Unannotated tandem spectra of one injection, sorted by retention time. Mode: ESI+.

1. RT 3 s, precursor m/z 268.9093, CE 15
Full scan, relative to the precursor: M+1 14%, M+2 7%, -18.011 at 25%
strong (>30%): 126.8537 132.9006 132.9054 135.0010 143.8754 170.8673 194.9065 206.2157 210.8835 210.9351 226.9255 228.8931 240.8899
medium (5-30%): 133.1492

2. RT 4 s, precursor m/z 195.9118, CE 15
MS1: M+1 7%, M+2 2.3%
strong (>30%): 132.9545 136.9320 138.9642 156.9032 181.0882
medium (5-30%): 55.9342 89.9382 120.9546 125.9773 152.9027 158.8661

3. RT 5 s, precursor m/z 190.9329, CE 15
strong (>30%): 77.0386 123.0766 132.9052 146.0609 150.9148 153.9691 187.8780
medium (5-30%): 121.9143 122.9057 127.0412 131.9388

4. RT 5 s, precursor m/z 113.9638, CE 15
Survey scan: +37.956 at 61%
strong (>30%): 72.9384 83.0839

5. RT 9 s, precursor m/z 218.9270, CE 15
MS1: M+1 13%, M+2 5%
strong (>30%): 92.0494 103.0519 116.9099 128.0627 131.9124 132.9020 133.9157 134.9198 138.9633 142.9322 150.9133 168.8695 172.0894 182.9012

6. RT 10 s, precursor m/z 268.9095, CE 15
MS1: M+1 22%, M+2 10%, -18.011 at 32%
strong (>30%): 130.8383 155.8570 164.8243 170.9578 179.1392 190.8739 202.8519 209.9424 210.8768 210.8841 212.9499 226.8759 251.8656 263.8516

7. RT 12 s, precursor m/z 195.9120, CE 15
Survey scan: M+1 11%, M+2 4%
strong (>30%): 78.9848 105.0586 120.9498 124.9027 137.9799 147.9956 151.8546 154.9008 156.9654 156.9745 166.9552
medium (5-30%): 120.9544

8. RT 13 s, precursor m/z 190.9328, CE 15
strong (>30%): 96.9620 101.9412 116.9738 118.9201 132.9032 132.9082 134.9011 135.0434 150.9135 151.1376
medium (5-30%): 96.9087 145.8961

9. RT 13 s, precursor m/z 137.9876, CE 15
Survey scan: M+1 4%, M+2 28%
strong (>30%): 98.9621

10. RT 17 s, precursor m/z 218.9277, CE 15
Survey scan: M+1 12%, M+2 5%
strong (>30%): 94.9450 120.9503 132.9050 133.9104 136.9277 150.9108 151.9203 159.8626 160.9204 185.1295 204.8583
medium (5-30%): 77.0395 109.0086 142.0686

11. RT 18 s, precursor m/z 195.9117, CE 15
strong (>30%): 52.0437 54.9960 116.9303 118.9228 118.9749 119.8761 121.9549 132.9056 138.9639 138.9869 151.0530 162.9535 181.1558 192.0494

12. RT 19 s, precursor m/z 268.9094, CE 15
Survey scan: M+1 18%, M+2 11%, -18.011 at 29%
strong (>30%): 126.9694 128.9099 132.9049 144.0728 148.9245 150.9160 168.8708 182.9246 184.9437 193.8734 210.8747 219.8868 228.8918 254.8543

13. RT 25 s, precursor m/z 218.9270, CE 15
strong (>30%): 132.9030 133.9124 136.9294 143.0733 143.8986 150.9181 164.9035 182.9840 185.8834
medium (5-30%): 118.9182 140.9586 143.8576 151.8653 191.0839

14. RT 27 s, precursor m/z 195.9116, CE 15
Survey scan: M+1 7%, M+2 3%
strong (>30%): 71.0274 72.9793 80.0882 104.9736 110.9739 113.9662 120.9449 128.9267 129.0260 138.9646 141.1063 149.9045 181.9443 195.9146

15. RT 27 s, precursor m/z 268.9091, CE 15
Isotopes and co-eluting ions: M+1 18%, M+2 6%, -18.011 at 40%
strong (>30%): 123.8391 127.8656 159.0341 160.9243 166.9331 186.8775 201.9283 210.8766 211.2195 213.8732 216.9434 219.8745 227.2712 228.8894

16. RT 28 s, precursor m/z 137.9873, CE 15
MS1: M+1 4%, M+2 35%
strong (>30%): 98.9635

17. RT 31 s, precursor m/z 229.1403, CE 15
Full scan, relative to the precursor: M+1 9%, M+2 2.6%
strong (>30%): 132.9046
medium (5-30%): 65.9049 72.9372 90.1053 94.0899 119.0499 142.9110 146.8434 150.9127 150.9182 169.9144 183.8476 191.9399 223.1196

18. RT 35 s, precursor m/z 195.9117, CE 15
strong (>30%): 75.0399 84.9966 101.1089 111.0144 111.9488 113.9629 118.9199 133.9116 135.8758 137.0470 138.9651 156.9593 158.9099
medium (5-30%): 156.8312

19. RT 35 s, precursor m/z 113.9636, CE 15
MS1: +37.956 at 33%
strong (>30%): 73.9364 78.6833 86.6257

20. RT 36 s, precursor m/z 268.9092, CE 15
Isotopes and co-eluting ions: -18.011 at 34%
strong (>30%): 97.0498 151.8624 156.8590 192.1569 192.8718 196.8884 204.8297 210.8838 212.8650 214.8509 224.0764 228.8937 230.9529 263.9318

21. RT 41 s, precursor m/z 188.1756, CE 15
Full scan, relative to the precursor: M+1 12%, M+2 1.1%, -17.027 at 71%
strong (>30%): 84.0813 105.9630 130.0881 145.1485 157.0805

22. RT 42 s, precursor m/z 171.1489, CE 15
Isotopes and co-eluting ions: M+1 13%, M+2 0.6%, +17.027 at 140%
strong (>30%): 83.0594 95.0634 124.0876 144.0772

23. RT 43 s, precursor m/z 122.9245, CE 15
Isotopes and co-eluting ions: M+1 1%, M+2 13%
strong (>30%): 55.0138 57.9217 65.0303 67.0231 70.9336 71.9411 73.9195 86.0557 100.8769 100.8916 104.9825 106.0099 108.0182 113.9185

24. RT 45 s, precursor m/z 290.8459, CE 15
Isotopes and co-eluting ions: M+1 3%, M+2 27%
strong (>30%): 98.9760 118.0851 126.9445 137.0143 139.9896 143.0078 160.0969 176.1031 185.9579 216.1233 237.1183
medium (5-30%): 144.9607 164.9871 188.0971

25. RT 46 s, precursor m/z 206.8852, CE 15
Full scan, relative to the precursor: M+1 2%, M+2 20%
strong (>30%): 73.3512 76.2545 123.0571 155.7710 162.9458

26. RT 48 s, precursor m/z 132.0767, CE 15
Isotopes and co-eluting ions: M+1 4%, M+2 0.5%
strong (>30%): 90.0561
medium (5-30%): 86.3798 132.0797

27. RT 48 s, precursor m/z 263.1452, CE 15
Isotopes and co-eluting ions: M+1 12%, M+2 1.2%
strong (>30%): 98.9744 131.0475 144.0999 144.1062 153.0979 158.0762 163.9702 193.9464

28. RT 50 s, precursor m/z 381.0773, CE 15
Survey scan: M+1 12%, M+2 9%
strong (>30%): 81.0477 85.0277 116.0022 163.9698 165.9539 169.9874 203.0520 204.0487 224.0730 252.0684 290.9532 324.0461 328.9902 337.9233

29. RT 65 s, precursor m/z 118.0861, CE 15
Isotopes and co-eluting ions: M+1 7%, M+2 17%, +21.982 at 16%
strong (>30%): 91.0551 93.0591 118.0872
medium (5-30%): 59.0718

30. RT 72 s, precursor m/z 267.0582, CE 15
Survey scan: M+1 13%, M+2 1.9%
strong (>30%): 56.9652 95.9478 132.9041 133.9088 136.0625 136.8941 137.8765 148.9827 149.9082 151.9145 152.9019 163.9694 175.0004 210.8822

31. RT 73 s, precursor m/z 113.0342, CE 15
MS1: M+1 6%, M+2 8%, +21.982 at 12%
strong (>30%): 79.6194 96.0076 104.7289

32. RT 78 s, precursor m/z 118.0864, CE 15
strong (>30%): 53.2200 79.7784

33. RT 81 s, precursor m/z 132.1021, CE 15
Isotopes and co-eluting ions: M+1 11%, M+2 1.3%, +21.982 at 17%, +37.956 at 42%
strong (>30%): 79.0548 80.0597 91.0543 103.0544 118.0536

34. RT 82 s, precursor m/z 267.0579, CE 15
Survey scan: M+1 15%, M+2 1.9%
strong (>30%): 137.0460
medium (5-30%): 110.0347 134.9392 136.0620 136.9691 137.0763 145.9687 147.9929 158.9128 177.0854 190.8543 195.1383 210.8786 210.8906

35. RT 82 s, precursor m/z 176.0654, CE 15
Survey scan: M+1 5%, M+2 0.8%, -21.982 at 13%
strong (>30%): 72.9368 84.0443 98.9821 137.0478 157.0834 173.0779 176.0677
medium (5-30%): 136.0853

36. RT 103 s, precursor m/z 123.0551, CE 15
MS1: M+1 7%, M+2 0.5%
strong (>30%): 94.0293 123.0540

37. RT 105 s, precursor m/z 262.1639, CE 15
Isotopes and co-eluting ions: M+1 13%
strong (>30%): 85.0280 133.9129 174.8568 192.9769
medium (5-30%): 99.0245 131.0872 146.8942 180.8676 186.8683 206.9406 215.8947 228.1222 245.8853 262.1659

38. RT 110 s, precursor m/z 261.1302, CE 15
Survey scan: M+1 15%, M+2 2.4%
strong (>30%): 261.1288
medium (5-30%): 133.9123 151.9200 155.0359 163.8452 189.0271 191.0477
weak (<5%): 85.0303 148.0016 178.9123 196.9161 199.9735 202.8666 222.8710

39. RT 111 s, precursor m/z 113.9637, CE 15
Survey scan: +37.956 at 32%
strong (>30%): 113.0362

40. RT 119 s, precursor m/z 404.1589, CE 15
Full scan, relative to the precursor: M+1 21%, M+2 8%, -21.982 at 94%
strong (>30%): 148.0055 164.0000 192.0552 207.0822 301.0962 317.0867 317.0932
medium (5-30%): 126.9493 164.0055 175.0746 184.0286 191.9933 207.0762 404.1602

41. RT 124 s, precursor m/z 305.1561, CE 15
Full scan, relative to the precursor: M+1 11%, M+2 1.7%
strong (>30%): 305.1561
weak (<5%): 85.0283 125.0591 227.8820

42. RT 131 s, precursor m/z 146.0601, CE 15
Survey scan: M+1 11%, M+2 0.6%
strong (>30%): 65.0393 83.1525 91.0555 118.3963 146.0616

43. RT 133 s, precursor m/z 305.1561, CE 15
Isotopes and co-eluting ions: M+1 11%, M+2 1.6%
strong (>30%): 305.1560
weak (<5%): 91.0565 227.8830

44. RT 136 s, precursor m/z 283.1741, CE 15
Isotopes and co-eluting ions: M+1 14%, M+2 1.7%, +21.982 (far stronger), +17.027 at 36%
strong (>30%): 72.9373 81.0329 144.0660 156.0321 186.0764 197.1683 209.8741 225.8925 227.8816
medium (5-30%): 116.0607 146.1085 157.1045 181.0988 184.0367

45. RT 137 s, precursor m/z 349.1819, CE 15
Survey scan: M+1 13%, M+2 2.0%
strong (>30%): 349.1818

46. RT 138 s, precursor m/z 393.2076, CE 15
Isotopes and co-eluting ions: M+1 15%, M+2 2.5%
strong (>30%): 393.2071
weak (<5%): 216.0875

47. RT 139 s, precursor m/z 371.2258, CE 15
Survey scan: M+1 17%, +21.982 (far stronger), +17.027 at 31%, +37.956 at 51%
strong (>30%): 119.0848 147.0756 157.8929 159.0902 163.9849 170.0248 170.0611 180.0824 199.0894 250.8202 264.9124 335.0082 355.2379 364.4261

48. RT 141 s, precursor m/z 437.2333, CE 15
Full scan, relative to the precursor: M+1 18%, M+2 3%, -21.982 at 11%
strong (>30%): 437.2336

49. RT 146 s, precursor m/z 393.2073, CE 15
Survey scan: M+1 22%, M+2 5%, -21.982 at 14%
strong (>30%): 393.2089
medium (5-30%): 189.9286 348.2167
weak (<5%): 77.9314 111.9600 117.9808 120.0571 120.0802 171.9723 204.1386 218.0761 229.1573 233.0725 341.1505

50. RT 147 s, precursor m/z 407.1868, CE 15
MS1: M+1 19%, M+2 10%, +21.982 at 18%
strong (>30%): 110.0681 121.1036 156.0809 210.9719 235.0567 261.3112 265.0932 277.7996 295.1140 319.0422 349.1812 403.1611 405.0907 407.1882

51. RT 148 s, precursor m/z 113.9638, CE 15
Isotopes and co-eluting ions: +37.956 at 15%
strong (>30%): 114.1296

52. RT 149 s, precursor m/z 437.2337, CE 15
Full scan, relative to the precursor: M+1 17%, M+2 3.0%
strong (>30%): 437.2338

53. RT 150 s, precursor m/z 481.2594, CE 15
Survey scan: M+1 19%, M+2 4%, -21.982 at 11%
strong (>30%): 481.2596

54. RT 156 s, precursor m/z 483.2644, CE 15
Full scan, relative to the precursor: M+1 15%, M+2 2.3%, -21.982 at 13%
strong (>30%): 483.2654
weak (<5%): 443.1027

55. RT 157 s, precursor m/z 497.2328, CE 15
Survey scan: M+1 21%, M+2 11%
strong (>30%): 497.2318
weak (<5%): 110.0701 130.0513 143.0282 174.0543 187.9829 207.1358 215.1419 233.0670 258.1316 277.1023 303.0831 316.0809 343.2961

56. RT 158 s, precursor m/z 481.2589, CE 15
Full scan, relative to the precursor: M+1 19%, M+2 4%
strong (>30%): 481.2589

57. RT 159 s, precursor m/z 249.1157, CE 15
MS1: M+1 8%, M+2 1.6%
strong (>30%): 132.9028 149.9061 167.9171
medium (5-30%): 100.9906 133.9031 133.9110 134.9088 135.0805 150.9132 150.9182 151.9045 178.0793 190.9349 208.9398

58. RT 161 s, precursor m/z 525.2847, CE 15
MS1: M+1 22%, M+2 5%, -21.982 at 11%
strong (>30%): 525.2844

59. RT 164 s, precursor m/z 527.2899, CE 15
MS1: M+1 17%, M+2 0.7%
strong (>30%): 527.2907
weak (<5%): 118.0651 200.0939 229.1001 385.3367 402.8493 446.2600 487.3329 491.5164 496.9036 519.2689

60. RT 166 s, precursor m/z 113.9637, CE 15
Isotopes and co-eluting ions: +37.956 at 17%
strong (>30%): 63.9471 67.9748 68.9539 76.8952 79.8831 80.1114 84.0568 90.0156 96.0276 107.0291
medium (5-30%): 79.8791

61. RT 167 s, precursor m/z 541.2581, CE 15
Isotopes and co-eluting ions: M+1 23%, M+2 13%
strong (>30%): 541.2574
weak (<5%): 138.8567 145.0165 187.0095 189.0421 233.0645 233.0692 239.1760 265.9940 277.0926 297.0957 482.2729 507.3154 513.7270

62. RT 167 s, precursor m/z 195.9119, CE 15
strong (>30%): 85.9436 98.9599 106.9892 113.9745 120.9542 127.9018 138.9640 143.0712 156.9579 160.0140 169.0995 172.1142
medium (5-30%): 113.9647 113.9861

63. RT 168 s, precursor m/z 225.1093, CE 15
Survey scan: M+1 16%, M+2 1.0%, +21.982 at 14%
strong (>30%): 132.9057 149.9055 150.9644 153.9210
medium (5-30%): 106.0636 109.9672 146.8956 149.0957 150.9055 151.9109 155.0740 167.9166 170.0804 187.0090

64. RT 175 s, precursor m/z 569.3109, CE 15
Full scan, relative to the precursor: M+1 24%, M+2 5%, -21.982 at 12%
strong (>30%): 569.3110

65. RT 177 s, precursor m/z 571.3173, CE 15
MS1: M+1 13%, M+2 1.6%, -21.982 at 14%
strong (>30%): 571.3170
weak (<5%): 183.1512 227.1716 239.0214 263.1588 331.1641 405.7289 415.6853 506.5058 521.2791

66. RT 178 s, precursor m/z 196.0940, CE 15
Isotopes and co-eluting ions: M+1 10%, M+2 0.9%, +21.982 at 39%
strong (>30%): 55.8975 58.9161 59.9135 70.0207 94.8699 98.9563 104.0576 109.9824 120.9521 138.9629 138.9670 161.9133 165.0242 184.0885

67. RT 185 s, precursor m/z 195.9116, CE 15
strong (>30%): 84.0816 113.9634 120.9569 124.8968 137.9644 139.9728 166.0800 171.0835
medium (5-30%): 92.9662 120.9512 130.0613 138.9341 166.0667 177.9570

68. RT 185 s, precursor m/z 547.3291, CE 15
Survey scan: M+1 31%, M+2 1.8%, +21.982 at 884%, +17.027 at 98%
strong (>30%): 104.0531 120.0581 157.9534 312.1273 325.1039 326.0963 380.1359 400.2608 401.9852 433.9523 459.1916 462.6902 491.1502 507.3248

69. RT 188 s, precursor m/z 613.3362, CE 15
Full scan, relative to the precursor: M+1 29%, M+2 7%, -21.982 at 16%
strong (>30%): 613.3363

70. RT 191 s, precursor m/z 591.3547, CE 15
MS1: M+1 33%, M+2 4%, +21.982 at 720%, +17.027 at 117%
strong (>30%): 129.1060 133.0838 133.0897 183.1575 261.1125 392.2168 418.1385 418.2568 448.0797 458.0308 501.2213 511.1989 544.2611 548.2686

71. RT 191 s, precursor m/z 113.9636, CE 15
strong (>30%): 74.9790 101.9127

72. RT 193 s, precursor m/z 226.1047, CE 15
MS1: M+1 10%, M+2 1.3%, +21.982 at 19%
strong (>30%): 149.9053 151.0370 154.0773 166.9738
medium (5-30%): 71.9305 82.0436 124.8922 128.8970 129.9118 131.0853 132.9014 151.9137 167.9149 190.9311

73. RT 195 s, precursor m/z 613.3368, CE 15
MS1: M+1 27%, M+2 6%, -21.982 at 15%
strong (>30%): 613.3367

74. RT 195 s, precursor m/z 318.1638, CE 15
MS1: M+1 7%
strong (>30%): 126.0003 133.0400 143.0829 154.0573 165.1078 169.1018 175.9063 189.0318 196.9231 202.1072 205.8103 207.8786 214.8349 277.0969

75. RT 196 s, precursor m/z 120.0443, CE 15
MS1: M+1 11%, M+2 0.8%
strong (>30%): 65.0412 103.0524 103.0564
medium (5-30%): 120.0404

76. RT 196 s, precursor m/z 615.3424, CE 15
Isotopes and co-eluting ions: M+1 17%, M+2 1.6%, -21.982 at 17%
strong (>30%): 215.1604 238.7683 287.1452 318.7805 351.7524 370.1901 455.7678 466.6675 475.7342 485.2481 505.6582 598.2426 612.6461 615.3407

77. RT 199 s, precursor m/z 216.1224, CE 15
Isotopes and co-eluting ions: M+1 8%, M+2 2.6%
strong (>30%): 82.9794 99.0418 116.9309 117.0493 147.1009 147.9743 147.9981 149.9939 159.9929 174.0911 176.9964 177.0056
medium (5-30%): 150.9132 183.1083

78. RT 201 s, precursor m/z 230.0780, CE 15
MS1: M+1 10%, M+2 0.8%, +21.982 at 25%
strong (>30%): 132.9053 150.9134 150.9182
medium (5-30%): 72.9375 115.0569 130.8988 132.0830 132.9208 145.0640 149.9173 150.9846 159.0670 173.0888 200.8625

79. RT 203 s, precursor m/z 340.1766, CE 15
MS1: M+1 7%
strong (>30%): 60.0801 124.8896 136.0612 158.0923 186.8568 228.1452 229.7923 249.2819 264.8626 269.1492 275.9571 279.1904 302.3177 340.1754

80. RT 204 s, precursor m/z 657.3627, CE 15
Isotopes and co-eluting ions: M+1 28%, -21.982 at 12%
strong (>30%): 657.3632

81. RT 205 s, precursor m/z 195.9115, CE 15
strong (>30%): 96.9615 115.0567 116.9619 120.9546 124.8969 137.9703 167.9139
medium (5-30%): 85.9699 107.0868 112.9874 113.9858 114.9802 115.9677 116.9714

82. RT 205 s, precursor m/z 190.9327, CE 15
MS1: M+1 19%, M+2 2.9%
strong (>30%): 105.9626 107.0529 117.9813 118.9201 132.9052 134.8942 143.9271 151.0099
medium (5-30%): 94.0647 135.0460 136.8804 149.0669

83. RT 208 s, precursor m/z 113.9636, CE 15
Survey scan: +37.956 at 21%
strong (>30%): 56.2763 75.1830

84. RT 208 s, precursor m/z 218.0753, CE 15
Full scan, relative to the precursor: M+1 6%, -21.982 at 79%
strong (>30%): 106.9173 116.0573 118.9601 136.9218 136.9284 146.0623 147.0573 167.8571 174.0545 178.0930 189.1400 194.9070 204.0896 216.0311

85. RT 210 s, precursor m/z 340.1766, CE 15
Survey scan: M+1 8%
strong (>30%): 340.1779
medium (5-30%): 73.9011 96.9419 104.8495 116.0162 148.8545 209.9831 220.1161 226.2688 228.0238 259.8557 262.2568 266.9088 281.1397

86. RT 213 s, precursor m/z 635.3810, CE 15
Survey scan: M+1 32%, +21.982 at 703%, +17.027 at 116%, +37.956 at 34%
strong (>30%): 138.0594 325.1467 339.0556 361.7468 386.7160 419.1970 501.0897 538.8162 543.3798 549.9098 569.7592 575.9882 587.2455 600.2802

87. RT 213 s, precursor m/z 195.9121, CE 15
strong (>30%): 80.9116 89.9415 110.9763 117.9340 135.0074 138.9623 156.9789 164.0747 178.0828
medium (5-30%): 72.9372 148.9081 149.0369 176.8981 180.2068

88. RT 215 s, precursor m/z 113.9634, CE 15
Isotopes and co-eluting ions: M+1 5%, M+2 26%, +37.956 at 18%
strong (>30%): 60.9441 60.9808 70.9964 71.9745 76.9780 77.0103 84.9980 87.8753

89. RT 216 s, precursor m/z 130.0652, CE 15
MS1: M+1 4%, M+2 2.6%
strong (>30%): 85.9234 130.0645
medium (5-30%): 115.9636 117.0588 124.9609

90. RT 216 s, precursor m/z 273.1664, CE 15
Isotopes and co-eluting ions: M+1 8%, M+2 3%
strong (>30%): 132.9032 273.1694
medium (5-30%): 111.9837 122.9752 128.9670 131.9159 132.8956 143.9529 148.9784 150.9136 160.8792 203.0806 218.2794 256.1399

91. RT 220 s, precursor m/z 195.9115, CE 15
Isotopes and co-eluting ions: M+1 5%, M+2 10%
strong (>30%): 96.9379 108.0542 112.9232 113.9640 117.0588 120.9551 141.0691 142.9819 160.9235 164.0210 181.0778
medium (5-30%): 100.9304 109.9601 153.0635

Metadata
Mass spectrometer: Waters SYNAPT G2-S
